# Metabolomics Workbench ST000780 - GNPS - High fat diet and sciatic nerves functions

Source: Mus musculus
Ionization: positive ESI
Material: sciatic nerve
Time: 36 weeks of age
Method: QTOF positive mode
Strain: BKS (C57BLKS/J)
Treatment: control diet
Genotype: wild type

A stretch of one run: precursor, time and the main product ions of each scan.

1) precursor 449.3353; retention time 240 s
peak_mz: [449.3350, 59.0628, 195.0395, 116.9671, 388.9668, 255.0017, 414.3315, 391.2943, 368.3358]
height: [1000, 902, 90, 80, 62, 52, 51, 28, 21]

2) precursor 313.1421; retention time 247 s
peak_mz: [149.0232, 91.0547, 313.1392, 205.0827, 119.0895, 59.0628, 295.2623, 118.0931, 65.0446, 296.1845]
height: [1000, 719, 425, 224, 131, 123, 83, 70, 39, 28]

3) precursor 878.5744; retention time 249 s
peak_mz: [878.5740, 749.4284, 693.3596, 471.2306, 527.2955, 731.4235, 637.2944, 581.2410, 675.3547, 563.2192]
height: [1000, 296, 240, 201, 181, 144, 144, 143, 130, 102]

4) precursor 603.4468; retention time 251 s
peak_mz: [603.4435, 415.3344, 544.3411, 527.3879, 423.3084, 59.0618, 545.4045, 415.3513, 338.2968, 543.2653]
height: [1000, 118, 105, 78, 70, 66, 61, 46, 43, 41]

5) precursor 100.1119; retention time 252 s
peak_mz: [55.0576, 83.0875, 100.1144, 53.0415, 59.0669]
height: [1000, 710, 520, 42, 20]

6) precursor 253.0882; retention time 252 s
peak_mz: [195.0358, 116.9678, 59.0626, 253.0892, 134.9782, 88.9367, 114.9539, 152.9891]
height: [1000, 845, 400, 78, 67, 36, 33, 23]

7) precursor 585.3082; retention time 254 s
peak_mz: [195.0351, 134.9760, 371.2341, 116.9721, 133.0842]
height: [1000, 50, 29, 27, 23]

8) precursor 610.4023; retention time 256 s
peak_mz: [425.3975, 610.4034, 505.3625, 592.3948, 438.3946, 355.0707, 155.0108, 195.0336, 593.2738, 593.4515]
height: [1000, 959, 273, 271, 129, 87, 74, 52, 47, 46]

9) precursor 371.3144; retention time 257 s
peak_mz: [195.0334, 116.9679, 59.0622, 129.0544, 329.0111, 311.0031, 268.2648, 111.0425, 259.1903, 268.9450]
height: [1000, 497, 444, 358, 315, 228, 176, 131, 114, 95]

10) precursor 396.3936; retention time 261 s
peak_mz: [149.0233, 379.2112, 59.0621, 396.3918, 101.0596, 249.0756, 309.0399, 113.1345, 261.1516, 121.0282]
height: [1000, 362, 219, 202, 107, 105, 97, 83, 62, 49]

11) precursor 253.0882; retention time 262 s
peak_mz: [195.0362, 116.9686, 59.0632, 253.0891, 134.9785, 88.9373, 114.9522, 152.9884]
height: [1000, 660, 391, 82, 49, 26, 24, 23]

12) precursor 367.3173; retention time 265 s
peak_mz: [367.3177, 309.0407, 59.0626, 340.0863, 263.0177, 350.3343, 195.0333, 279.0970, 280.0931, 286.8936]
height: [1000, 207, 174, 42, 32, 30, 30, 28, 26, 21]

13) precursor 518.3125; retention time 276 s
peak_mz: [360.3239, 518.3094, 180.9781, 458.2765, 458.3046, 100.1135, 323.2192, 483.3556]
height: [1000, 913, 194, 79, 52, 50, 35, 32]

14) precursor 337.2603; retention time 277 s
peak_mz: [279.0953, 201.0504, 143.1179, 135.1152, 126.1052, 195.0341, 59.0636, 59.0710, 156.9958, 130.8973]
height: [1000, 267, 161, 125, 121, 113, 83, 41, 34, 31]

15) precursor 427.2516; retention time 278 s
peak_mz: [427.2498, 179.0009, 164.9861, 247.0641, 261.0811, 194.9963, 329.1400, 89.0771, 88.0774, 180.9796]
height: [1000, 232, 109, 72, 47, 43, 32, 17, 15, 15]

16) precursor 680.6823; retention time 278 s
peak_mz: [343.3496, 680.6830, 338.3372, 342.0956, 342.3618, 59.0625, 343.1028, 341.1002, 342.3514, 324.3289]
height: [1000, 261, 168, 104, 94, 63, 63, 62, 52, 41]

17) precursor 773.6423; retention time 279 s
peak_mz: [436.3089, 773.6415, 376.2860, 184.0746, 419.3169, 394.2869, 344.3487]
height: [1000, 513, 130, 81, 61, 50, 26]

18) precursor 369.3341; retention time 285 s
peak_mz: [369.3386, 324.3269, 57.0731, 295.3049, 71.0875, 313.3089, 97.1095, 81.0757, 313.3271, 69.0692]
height: [1000, 229, 43, 33, 28, 18, 18, 12, 9, 9]

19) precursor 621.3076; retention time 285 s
peak_mz: [621.3060, 509.1831, 565.2450, 453.1214, 223.0522, 279.1149, 335.1765, 271.2052, 433.1527, 397.0585]
height: [1000, 410, 263, 135, 87, 81, 80, 56, 36, 24]

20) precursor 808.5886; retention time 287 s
peak_mz: [808.5806, 773.5506, 353.2455, 371.2579, 389.2694, 791.2813, 629.5034, 335.2345, 623.4893, 184.0752]
height: [1000, 902, 406, 362, 302, 100, 98, 86, 73, 66]

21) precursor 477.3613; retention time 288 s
peak_mz: [59.0631, 460.2913, 417.1512, 134.0873, 195.0358]
height: [1000, 78, 74, 56, 51]

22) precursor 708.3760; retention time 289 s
peak_mz: [708.3744, 621.3058, 88.0774, 509.1804, 565.2451, 706.1117]
height: [1000, 145, 109, 17, 13, 8]

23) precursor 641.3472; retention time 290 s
peak_mz: [624.3162, 641.3430, 568.2535, 512.1910, 511.1883, 623.3131, 567.2509, 455.1273, 510.1858, 456.1294]
height: [1000, 159, 147, 136, 103, 66, 48, 30, 29, 26]

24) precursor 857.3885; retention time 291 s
peak_mz: [237.0831, 857.3773, 195.0355, 672.5040]
height: [1000, 449, 205, 124]

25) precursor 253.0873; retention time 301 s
peak_mz: [195.0366, 116.9685, 59.0631, 253.0898, 134.9788, 88.9375, 114.9537, 152.9877]
height: [1000, 638, 406, 118, 52, 31, 25, 21]

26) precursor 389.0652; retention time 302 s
peak_mz: [195.0361, 116.9685, 371.0526, 134.9789, 389.0649, 152.9893]
height: [1000, 302, 173, 46, 38, 21]

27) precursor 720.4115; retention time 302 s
peak_mz: [720.4109, 100.1129, 605.5417, 621.3210, 621.2965, 184.0704]
height: [1000, 112, 60, 34, 25, 16]

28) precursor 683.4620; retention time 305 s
peak_mz: [683.4628, 494.3937, 623.3088, 383.2414, 59.0630, 384.2435, 195.0396, 371.0533, 493.3816, 630.2828]
height: [1000, 161, 88, 72, 62, 46, 29, 25, 23, 22]

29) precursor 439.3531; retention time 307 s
peak_mz: [439.3560, 59.0628, 422.3487, 100.1146, 398.1017, 378.9478, 240.1500, 195.0359, 214.9487, 404.2527]
height: [1000, 144, 102, 46, 43, 35, 33, 30, 21, 14]

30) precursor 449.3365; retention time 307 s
peak_mz: [59.0628, 431.0126, 254.9999, 195.0370, 368.3340, 388.9796, 59.0728, 431.3925, 431.4204, 368.3259]
height: [1000, 670, 267, 229, 214, 176, 154, 139, 92, 85]

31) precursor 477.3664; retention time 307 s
peak_mz: [477.3654, 59.0633, 417.1588, 403.3693, 195.0330, 195.0433]
height: [1000, 729, 135, 66, 46, 46]

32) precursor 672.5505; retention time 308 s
peak_mz: [672.5509, 655.4459, 432.3102, 521.3877, 414.2965, 459.2644, 387.3133, 119.0857, 555.4134, 547.0148]
height: [1000, 323, 169, 161, 132, 109, 94, 89, 80, 79]

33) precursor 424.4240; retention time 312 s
peak_mz: [59.0624, 424.4265, 239.1532, 149.0258, 407.3347, 407.2436, 133.0865, 195.0328, 407.3020, 366.3758]
height: [1000, 760, 93, 74, 32, 32, 30, 26, 21, 20]

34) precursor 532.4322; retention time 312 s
peak_mz: [195.0373, 532.4398, 100.1147, 151.1030, 116.9690, 152.9907]
height: [1000, 776, 588, 86, 76, 43]

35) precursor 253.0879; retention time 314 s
peak_mz: [195.0357, 116.9685, 59.0631, 253.0890, 134.9792, 152.9883, 114.9528, 88.9380]
height: [1000, 689, 418, 104, 69, 30, 27, 21]

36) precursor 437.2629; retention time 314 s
peak_mz: [256.9659, 437.2617, 59.0617, 195.0309, 419.3757, 150.0280, 323.1254, 149.0227, 274.9818, 351.0947]
height: [1000, 797, 784, 273, 193, 173, 170, 144, 117, 88]

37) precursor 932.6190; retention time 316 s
peak_mz: [259.1685, 932.6140, 915.5903, 872.4709, 503.1884, 859.5223, 785.4277, 841.5338, 800.5898, 915.6287]
height: [1000, 955, 601, 542, 342, 320, 249, 145, 130, 123]

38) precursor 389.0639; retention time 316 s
peak_mz: [195.0362, 116.9683, 371.0535, 389.0649, 134.9796]
height: [1000, 277, 184, 49, 40]

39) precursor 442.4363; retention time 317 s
peak_mz: [442.4354, 59.0637, 384.3139, 425.2893, 327.2840]
height: [1000, 746, 56, 30, 26]

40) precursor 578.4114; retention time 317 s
peak_mz: [195.0352, 116.9665, 509.2159, 384.1590, 152.9864, 135.8215, 134.9828]
height: [1000, 69, 49, 38, 30, 22, 22]

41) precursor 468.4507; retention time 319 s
peak_mz: [468.4524, 59.0637, 451.3559, 283.1691, 283.1864, 380.3814, 127.1119, 116.9644, 89.0563, 89.0642]
height: [1000, 815, 472, 208, 208, 80, 46, 45, 19, 19]

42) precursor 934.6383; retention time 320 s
peak_mz: [934.6352, 749.4229, 693.3610, 527.2985, 637.2983, 731.4122, 805.4860, 581.2355, 471.2364, 675.3505]
height: [1000, 355, 242, 191, 168, 156, 123, 115, 115, 105]

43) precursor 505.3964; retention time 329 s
peak_mz: [505.3936, 59.0624, 195.0390, 116.9685]
height: [1000, 822, 48, 28]

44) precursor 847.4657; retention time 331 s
peak_mz: [847.4753, 750.5838, 195.0352, 401.1908, 662.6065, 116.9671, 662.6410, 830.5436, 830.5163, 723.5311]
height: [1000, 605, 545, 95, 60, 30, 28, 27, 25, 22]

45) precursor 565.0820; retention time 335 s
peak_mz: [371.0533, 195.0358, 329.0072, 565.0758, 310.9964, 268.9455, 353.0444, 116.9690]
height: [1000, 258, 109, 64, 61, 33, 32, 27]

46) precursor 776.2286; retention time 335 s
peak_mz: [776.2272, 355.0696, 371.0996, 445.1185, 281.0503, 429.0865, 341.0167, 503.1062, 741.2026, 591.5217]
height: [1000, 425, 416, 230, 220, 201, 193, 145, 129, 101]

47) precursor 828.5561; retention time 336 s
peak_mz: [828.5463, 551.4982, 184.0734, 811.5518, 713.5948, 711.5836, 810.6019, 731.6130, 731.5984, 470.3638]
height: [1000, 402, 147, 95, 91, 63, 50, 44, 38, 24]

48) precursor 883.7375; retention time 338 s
peak_mz: [469.3626, 437.3588, 883.7294, 689.5566, 184.0724, 698.5193]
height: [1000, 258, 236, 87, 28, 24]

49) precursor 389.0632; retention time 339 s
peak_mz: [195.0361, 116.9684, 371.0532, 389.0632, 134.9787, 152.9893]
height: [1000, 276, 196, 60, 35, 20]

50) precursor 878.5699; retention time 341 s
peak_mz: [878.5666, 184.0735, 601.5153, 875.7440, 861.5717]
height: [1000, 152, 137, 8, 8]

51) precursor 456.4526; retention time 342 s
peak_mz: [59.0634, 292.0215, 368.2906, 344.9340, 439.3672, 193.2111, 232.9776, 232.9845, 368.3100, 85.0320]
height: [1000, 460, 353, 285, 193, 192, 187, 140, 118, 113]

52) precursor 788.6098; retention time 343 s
peak_mz: [788.6065, 730.5300, 603.5272, 184.0727, 647.5096, 602.5208, 601.5294, 368.3401, 386.3506]
height: [1000, 844, 507, 293, 28, 25, 24, 19, 18]

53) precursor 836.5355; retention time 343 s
peak_mz: [836.5342, 651.5328, 695.4997, 778.5394, 738.6127, 736.5995, 184.0726]
height: [1000, 980, 437, 81, 69, 38, 22]

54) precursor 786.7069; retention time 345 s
peak_mz: [601.5159, 367.3339, 385.3454, 184.0734, 728.5187, 402.3708]
height: [1000, 89, 82, 40, 38, 28]

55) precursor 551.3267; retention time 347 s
peak_mz: [551.3223, 439.2010, 495.2661, 383.1390, 327.0785, 439.2271, 307.1039]
height: [1000, 927, 633, 464, 382, 151, 113]

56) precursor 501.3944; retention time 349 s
peak_mz: [483.3841, 341.3029, 117.0372, 501.3983, 409.3447, 217.1234, 427.3559, 483.4308, 466.3981, 67.0560]
height: [1000, 481, 289, 181, 164, 85, 57, 49, 36, 34]

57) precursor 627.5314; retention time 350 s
peak_mz: [627.5313, 341.3045, 497.4124, 609.4637, 420.3822, 203.1789, 395.3134, 625.5268, 269.2274, 267.2681]
height: [1000, 149, 127, 65, 16, 13, 12, 10, 9, 8]

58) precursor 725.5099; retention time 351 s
peak_mz: [725.5060, 195.0364, 599.4904, 599.5074, 707.5748, 262.2612, 59.0638, 707.5449, 116.9691, 339.2929]
height: [1000, 413, 119, 111, 74, 62, 59, 36, 34, 26]

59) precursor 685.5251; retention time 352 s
peak_mz: [685.5239, 497.4120, 668.4521, 609.4570, 627.4717, 59.0634, 119.0859, 627.5045, 420.3788, 430.0774]
height: [1000, 237, 124, 85, 77, 59, 29, 18, 16, 13]

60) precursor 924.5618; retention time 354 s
peak_mz: [730.5331, 924.5610, 184.0735, 627.5271, 341.3066]
height: [1000, 270, 102, 62, 23]

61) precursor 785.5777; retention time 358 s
peak_mz: [785.5740, 725.5497, 666.4773, 184.0722, 600.5023, 542.4983, 542.4800, 666.5023, 59.0627, 208.0000]
height: [1000, 613, 107, 68, 36, 26, 22, 21, 19, 19]

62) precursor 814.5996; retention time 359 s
peak_mz: [629.5428, 756.5515, 628.5352, 184.0737, 627.5321, 342.3077, 341.3045]
height: [1000, 756, 131, 128, 89, 31, 26]

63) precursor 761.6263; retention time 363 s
peak_mz: [703.5724, 184.0736, 185.0768, 576.5070]
height: [1000, 491, 36, 27]

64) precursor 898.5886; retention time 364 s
peak_mz: [704.5767, 898.5961, 184.0735, 703.5715, 638.5571, 679.5593, 783.6546, 601.5239, 801.6448, 881.6092]
height: [1000, 628, 266, 167, 77, 41, 38, 37, 32, 30]

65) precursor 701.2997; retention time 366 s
peak_mz: [683.5608, 184.0740, 264.2673, 521.5078, 265.2731, 520.4997, 503.5009, 575.4991, 682.5657, 687.4663]
height: [1000, 554, 427, 336, 208, 198, 132, 53, 53, 46]

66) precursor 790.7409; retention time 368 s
peak_mz: [369.3512, 605.5405, 404.3877, 649.5148, 604.5339, 184.0733, 603.5323, 591.5316, 386.3765]
height: [1000, 661, 340, 94, 91, 70, 63, 25, 23]

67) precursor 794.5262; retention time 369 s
peak_mz: [651.5319, 184.0731, 707.5372, 653.5412, 777.5410, 207.9986, 699.2700, 653.5687, 706.5375, 339.2888]
height: [1000, 894, 470, 250, 181, 145, 106, 80, 73, 73]

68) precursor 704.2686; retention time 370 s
peak_mz: [184.0742, 185.0763, 686.5654, 125.0007, 282.2805]
height: [1000, 141, 32, 31, 26]

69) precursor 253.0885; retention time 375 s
peak_mz: [195.0368, 116.9691, 59.0635, 253.0904, 134.9792, 88.9384, 152.9907, 114.9526]
height: [1000, 705, 458, 102, 59, 27, 27, 24]

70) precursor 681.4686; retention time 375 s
peak_mz: [681.4680, 119.0857, 561.3719, 427.0121, 453.1104, 547.3775, 679.2848, 133.0659, 91.0536]
height: [1000, 227, 16, 16, 14, 11, 10, 6, 5]

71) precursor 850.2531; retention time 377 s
peak_mz: [850.2473, 355.0707, 371.1011, 445.1168, 815.2073, 281.0531, 429.0886, 341.0186, 665.5416, 503.1140]
height: [1000, 413, 341, 169, 131, 120, 109, 94, 94, 44]

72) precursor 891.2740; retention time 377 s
peak_mz: [891.2706, 614.5574, 793.6553, 792.6562, 791.6575, 809.6587, 831.5227, 706.5793, 833.5790, 705.5698]
height: [1000, 473, 462, 325, 321, 194, 190, 166, 156, 124]

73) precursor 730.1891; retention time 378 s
peak_mz: [184.0736, 185.0762, 308.2944, 125.0007, 310.3104, 712.5663]
height: [1000, 74, 60, 30, 28, 21]

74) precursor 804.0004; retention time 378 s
peak_mz: [606.5504, 605.5400, 587.5309, 184.0748, 618.5436, 605.5624, 605.6357, 353.2858, 265.2556, 786.5540]
height: [1000, 227, 142, 125, 110, 106, 82, 78, 73, 70]

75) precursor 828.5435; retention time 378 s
peak_mz: [828.5394, 741.4700, 769.4705, 645.4791, 810.6667, 459.2133, 648.6201, 546.2436, 643.5555, 770.5501]
height: [1000, 185, 139, 118, 53, 44, 33, 27, 27, 19]

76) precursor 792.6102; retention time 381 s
peak_mz: [607.5524, 606.5517, 605.5475, 734.5573]
height: [1000, 293, 205, 36]

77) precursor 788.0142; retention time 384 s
peak_mz: [603.5343, 184.0731, 605.5411, 185.0725, 265.2512, 784.5782]
height: [1000, 313, 26, 22, 21, 20]

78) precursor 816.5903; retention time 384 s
peak_mz: [631.5621, 758.5649, 184.0738]
height: [1000, 523, 86]

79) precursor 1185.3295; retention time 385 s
peak_mz: [790.5538, 605.5470, 791.5606, 606.5499, 649.5157]
height: [1000, 821, 103, 89, 28]

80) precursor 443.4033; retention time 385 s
peak_mz: [425.3994, 351.3664, 443.4049, 333.3482, 369.3726, 426.4023, 57.0725, 383.3273, 95.0866, 109.1021]
height: [1000, 128, 104, 69, 64, 31, 31, 30, 29, 26]

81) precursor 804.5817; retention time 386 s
peak_mz: [605.5483, 745.4724, 621.4829, 184.0743, 599.5010, 758.5690]
height: [1000, 280, 270, 40, 24, 22]

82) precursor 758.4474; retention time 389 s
peak_mz: [184.0737, 756.1371, 125.0007, 184.9637, 496.3378, 185.1689, 86.0983, 184.8511, 575.5012, 185.0697]
height: [1000, 177, 94, 82, 55, 44, 43, 40, 30, 28]

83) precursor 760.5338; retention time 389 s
peak_mz: [184.0739, 185.0768, 186.0781, 758.1300, 125.0001, 606.5501, 385.2719]
height: [1000, 401, 174, 74, 35, 34, 21]

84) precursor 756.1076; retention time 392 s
peak_mz: [184.0729, 738.5851, 696.4674, 572.4655, 732.5477, 558.5280, 754.5469, 734.5566, 573.4719, 735.5537]
height: [1000, 462, 339, 206, 178, 178, 160, 151, 146, 138]

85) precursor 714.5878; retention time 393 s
peak_mz: [696.5725, 714.5806, 534.5211, 264.2670, 516.5093, 250.2528, 552.5289, 282.2781, 252.2666, 518.5260]
height: [1000, 429, 425, 293, 121, 58, 56, 32, 24, 22]

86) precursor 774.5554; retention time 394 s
peak_mz: [774.5561, 339.2885, 338.3047, 589.5533, 387.2863, 436.2803, 633.5223, 506.2832, 184.0728, 388.2601]
height: [1000, 682, 129, 78, 67, 49, 40, 31, 31, 30]

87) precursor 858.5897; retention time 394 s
peak_mz: [858.5938, 184.0730, 759.5652, 758.5621, 778.6585, 808.5707]
height: [1000, 158, 102, 22, 20, 5]

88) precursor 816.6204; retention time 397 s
peak_mz: [758.5645, 631.5629, 184.0738, 675.5304]
height: [1000, 256, 158, 67]

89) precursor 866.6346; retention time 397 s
peak_mz: [808.5807, 681.5758, 184.0733]
height: [1000, 264, 104]

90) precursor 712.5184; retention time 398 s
peak_mz: [712.5179, 325.2732, 571.5065, 388.2601, 337.2731, 376.2602, 323.2577, 460.2824, 339.3000, 339.2798]
height: [1000, 229, 152, 124, 116, 78, 22, 20, 14, 11]

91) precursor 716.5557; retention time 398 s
peak_mz: [716.5510, 575.5009, 184.0730, 714.2342]
height: [1000, 326, 244, 8]

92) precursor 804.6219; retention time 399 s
peak_mz: [746.5649, 619.5621, 184.0728, 605.5428]
height: [1000, 516, 159, 31]

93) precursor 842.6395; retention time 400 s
peak_mz: [784.5812, 842.6286, 657.5758, 184.0730]
height: [1000, 261, 131, 117]

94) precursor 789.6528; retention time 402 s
peak_mz: [731.6031, 184.0740, 604.5355]
height: [1000, 269, 59]

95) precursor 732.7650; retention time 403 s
peak_mz: [184.0736, 185.0766, 714.5951, 125.0004, 730.2591, 86.0983]
height: [1000, 373, 100, 66, 58, 27]

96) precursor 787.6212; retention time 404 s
peak_mz: [752.5961, 184.0729, 770.6099, 590.5503, 572.5355, 185.0761, 186.0773, 700.5342, 729.5990, 769.6827]
height: [1000, 814, 536, 282, 242, 241, 160, 110, 87, 65]

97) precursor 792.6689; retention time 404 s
peak_mz: [734.5654, 184.0734, 607.5526, 651.5297, 264.2682, 612.6041, 606.5522, 605.5488]
height: [1000, 654, 194, 82, 67, 31, 30, 26]

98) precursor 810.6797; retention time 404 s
peak_mz: [792.6657, 184.0732, 630.6140, 264.2680, 612.6032, 648.6248, 185.0751, 282.2805, 600.6030]
height: [1000, 530, 449, 249, 137, 63, 33, 26, 22]

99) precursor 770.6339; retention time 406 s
peak_mz: [752.5986, 590.5482, 572.5379, 262.2532, 560.5399, 574.5550, 608.5616, 629.5401, 184.0739, 250.2531]
height: [1000, 399, 365, 180, 59, 45, 44, 42, 31, 29]

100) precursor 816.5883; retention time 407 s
peak_mz: [816.5792, 631.5620, 758.5682, 184.0733, 756.5483, 711.5914, 729.6003]
height: [1000, 471, 272, 141, 126, 22, 11]

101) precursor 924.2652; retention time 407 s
peak_mz: [792.6672, 890.6333, 924.2651, 810.6769, 630.6177, 355.0714, 371.1016, 429.0867, 612.6039, 445.1176]
height: [1000, 599, 372, 309, 217, 101, 85, 75, 50, 48]

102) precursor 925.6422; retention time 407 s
peak_mz: [793.6719, 891.6385, 811.6798, 731.6025, 631.6163, 613.6068, 925.6315, 908.6517, 184.0734, 666.6385]
height: [1000, 802, 387, 294, 170, 58, 55, 55, 47, 46]

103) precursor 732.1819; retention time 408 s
peak_mz: [184.0738, 713.5985, 185.0764, 125.0008, 264.2690]
height: [1000, 58, 48, 33, 24]

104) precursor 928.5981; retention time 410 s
peak_mz: [734.5622, 894.6528, 928.5919, 814.6930, 796.6689, 184.0733, 652.6497, 650.6429, 634.6204, 651.6456]
height: [1000, 258, 219, 172, 129, 112, 93, 55, 51, 43]

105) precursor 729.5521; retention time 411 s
peak_mz: [711.5913, 549.5408, 264.2683, 265.2720, 531.5309, 548.5377, 567.5513, 530.5270, 282.2791, 533.5449]
height: [1000, 513, 267, 209, 164, 118, 81, 33, 33, 30]

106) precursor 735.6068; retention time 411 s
peak_mz: [184.0733, 185.0764, 733.2150, 124.9999]
height: [1000, 281, 52, 36]

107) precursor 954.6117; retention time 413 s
peak_mz: [760.5825, 954.6095, 184.0733]
height: [1000, 231, 103]

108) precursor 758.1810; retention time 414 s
peak_mz: [184.0735, 740.5986, 560.5369, 578.5472, 264.2704, 755.6052, 185.0765, 733.6223, 577.5195, 756.5439]
height: [1000, 289, 123, 110, 58, 52, 42, 37, 35, 29]

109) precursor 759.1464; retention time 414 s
peak_mz: [184.0738, 740.6053, 741.6066, 578.5450, 560.5359, 264.2692, 579.5519, 185.0762, 756.5529, 561.5413]
height: [1000, 307, 231, 198, 138, 107, 93, 90, 83, 67]

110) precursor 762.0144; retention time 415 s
peak_mz: [184.0733, 185.0762, 125.0004, 759.1428, 86.0981]
height: [1000, 298, 77, 45, 34]

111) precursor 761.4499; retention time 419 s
peak_mz: [184.0733, 185.0758, 759.1434, 125.0003, 184.9633, 86.0980, 497.3398, 496.3384, 578.5209]
height: [1000, 361, 159, 86, 61, 38, 36, 27, 23]

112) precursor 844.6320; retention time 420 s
peak_mz: [659.5920, 786.5958]
height: [1000, 151]

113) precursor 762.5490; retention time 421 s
peak_mz: [184.0733, 185.0764, 186.0779, 760.1436, 125.0000, 385.2719]
height: [1000, 481, 211, 90, 45, 42]

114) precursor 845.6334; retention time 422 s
peak_mz: [660.5977, 787.6023, 659.5951, 184.0740]
height: [1000, 216, 114, 28]

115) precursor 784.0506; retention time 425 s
peak_mz: [184.0733, 724.4996, 784.0403, 600.5022, 766.6163, 578.5227, 604.5645, 586.5480, 760.5839, 762.6121]
height: [1000, 535, 382, 356, 325, 207, 148, 108, 98, 76]

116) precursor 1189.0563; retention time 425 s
peak_mz: [1183.3813, 1183.7167, 1120.6923, 1120.3569, 1173.2596, 1050.1914, 993.6467, 289.1510, 1177.7052, 937.1075]
height: [1000, 967, 316, 312, 122, 106, 97, 96, 89, 89]

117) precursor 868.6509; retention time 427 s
peak_mz: [810.5972, 683.5941, 184.0735]
height: [1000, 235, 114]

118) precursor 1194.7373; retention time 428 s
peak_mz: [1183.3834, 1183.7179, 1120.6925, 1120.3573, 1173.2545, 1177.7104, 1189.0603, 1178.0415, 1189.3917, 289.1508]
height: [1000, 987, 412, 344, 120, 119, 111, 98, 94, 93]
